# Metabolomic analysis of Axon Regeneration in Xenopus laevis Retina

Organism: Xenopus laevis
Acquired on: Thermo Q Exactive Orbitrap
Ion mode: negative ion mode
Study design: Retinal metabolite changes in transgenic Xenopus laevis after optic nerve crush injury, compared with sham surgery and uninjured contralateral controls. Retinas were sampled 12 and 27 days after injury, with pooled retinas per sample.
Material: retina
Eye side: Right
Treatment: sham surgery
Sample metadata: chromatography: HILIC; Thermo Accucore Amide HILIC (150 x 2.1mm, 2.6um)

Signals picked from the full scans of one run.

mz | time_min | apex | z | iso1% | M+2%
238.932 | 14.06 | 4.6e3 | - | - | -
158.938 | 14.06 | 4.4e3 | - | - | -
132.867 | 14.08 | 1.2e5 | - | - | -
256.050 | 14.08 | 9.4e4 | - | - | -
255.822 | 14.08 | 8.2e4 | - | - | -
257.819 | 14.08 | 8.0e4 | - | - | -
134.894 | 14.08 | 7.3e4 | - | - | -
258.047 | 14.08 | 3.0e4 | 1 | 12 | -
219.855 | 14.08 | 2.7e4 | - | - | -
180.972 | 14.08 | 2.5e4 | - | - | -
153.868 | 14.08 | 2.5e4 | - | - | -
116.927 | 14.08 | 2.2e4 | - | - | -
136.891 | 14.08 | 1.9e4 | - | - | -
144.923 | 14.08 | 1.8e4 | - | - | -
381.160 | 14.08 | 1.8e4 | - | - | -
188.897 | 14.08 | 1.5e4 | - | - | -
167.836 | 14.08 | 1.4e4 | - | - | -
135.970 | 14.08 | 1.1e4 | - | - | -
169.833 | 14.08 | 1.1e4 | - | - | -
166.915 | 14.08 | 1.0e4 | - | - | -
190.894 | 14.08 | 9.8e3 | - | - | -
200.119 | 14.08 | 8.9e3 | 1 | 15 | -
129.975 | 14.08 | 7.7e3 | - | - | -
115.920 | 14.08 | 7.4e3 | - | - | -
280.070 | 14.08 | 5.2e3 | - | - | -
112.984 | 14.09 | 2.5e5 | - | - | -
164.835 | 14.09 | 5.8e4 | - | - | -
158.846 | 14.09 | 1.2e4 | - | - | -
127.000 | 14.11 | 2.3e4 | - | - | -
128.959 | 14.11 | 2.1e4 | - | - | -
316.948 | 14.11 | 7.8e3 | - | - | -
330.964 | 14.11 | 6.4e3 | - | - | -
264.935 | 14.11 | 5.6e3 | - | - | -
92.927 | 14.16 | 2.0e4 | - | - | -
94.924 | 14.16 | 1.1e4 | - | - | -
162.838 | 14.18 | 1.8e5 | - | - | -
193.815 | 14.18 | 5.6e4 | - | - | -
286.081 | 14.18 | 1.4e4 | - | - | -
135.970 | 14.18 | 1.0e4 | - | - | -
134.894 | 14.20 | 5.9e4 | - | - | -
188.897 | 14.20 | 1.6e4 | - | - | -
82.953 | 14.27 | 1.2e5 | - | - | -
84.950 | 14.27 | 3.8e4 | - | - | -
197.803 | 14.28 | 9.3e3 | - | - | -
135.894 | 14.28 | 6.7e3 | - | - | -
84.950 | 14.30 | 5.1e4 | - | - | -
198.808 | 14.30 | 2.8e4 | - | - | -
102.956 | 14.30 | 2.5e4 | - | - | -
439.685 | 14.30 | 1.8e4 | - | - | -
200.805 | 14.30 | 1.6e4 | - | - | -
441.682 | 14.30 | 1.6e4 | - | - | -
203.799 | 14.30 | 1.4e4 | - | - | -
158.846 | 14.30 | 1.1e4 | - | - | -
129.975 | 14.30 | 9.6e3 | - | - | -
167.931 | 14.30 | 9.4e3 | - | - | -
107.993 | 14.30 | 9.1e3 | - | - | -
124.006 | 14.30 | 6.6e3 | - | - | -
121.943 | 14.30 | 5.0e3 | - | - | -
80.973 | 14.30 | 4.9e3 | - | - | -
82.953 | 14.35 | 2.2e5 | - | - | -
162.838 | 14.35 | 1.6e5 | - | - | -
201.802 | 14.35 | 1.6e5 | - | - | -
132.867 | 14.35 | 1.5e5 | - | - | -
134.864 | 14.35 | 9.9e4 | - | - | -
210.061 | 14.35 | 9.2e4 | 1 | 10 | -
193.815 | 14.35 | 7.9e4 | - | - | -
218.093 | 14.35 | 6.6e4 | 1 | 10 | -
134.865 | 14.35 | 6.3e4 | - | - | -
164.835 | 14.35 | 5.3e4 | - | - | -
136.862 | 14.35 | 4.2e4 | - | - | -
219.855 | 14.35 | 4.2e4 | - | - | -
205.839 | 14.35 | 4.1e4 | - | - | -
207.836 | 14.35 | 4.0e4 | - | - | -
128.959 | 14.35 | 3.3e4 | - | - | -
209.068 | 14.35 | 3.1e4 | - | - | -
127.000 | 14.35 | 2.7e4 | - | - | -
153.868 | 14.35 | 2.7e4 | - | - | -
136.891 | 14.35 | 2.6e4 | - | - | -
140.912 | 14.35 | 2.5e4 | - | - | -
119.034 | 14.35 | 2.5e4 | - | - | -
188.897 | 14.35 | 2.5e4 | - | - | -
421.227 | 14.35 | 2.4e4 | 1 | 22 | -
161.841 | 14.35 | 2.3e4 | - | - | -
248.961 | 14.35 | 2.2e4 | - | - | -
119.946 | 14.35 | 1.9e4 | - | - | -
155.865 | 14.35 | 1.9e4 | - | - | -
148.007 | 14.35 | 1.8e4 | - | - | -
159.844 | 14.35 | 1.8e4 | - | - | -
190.894 | 14.35 | 1.6e4 | - | - | -
286.081 | 14.35 | 1.5e4 | - | - | -
209.833 | 14.35 | 1.4e4 | - | - | -
223.849 | 14.35 | 1.4e4 | - | - | -
186.103 | 14.35 | 1.4e4 | - | - | -
136.861 | 14.35 | 1.4e4 | - | - | -
182.022 | 14.35 | 1.3e4 | - | - | -
135.970 | 14.35 | 1.3e4 | - | - | -
142.909 | 14.35 | 1.3e4 | - | - | -
158.990 | 14.35 | 1.3e4 | - | - | -
203.799 | 14.35 | 1.2e4 | - | - | -
135.894 | 14.35 | 1.2e4 | - | - | -
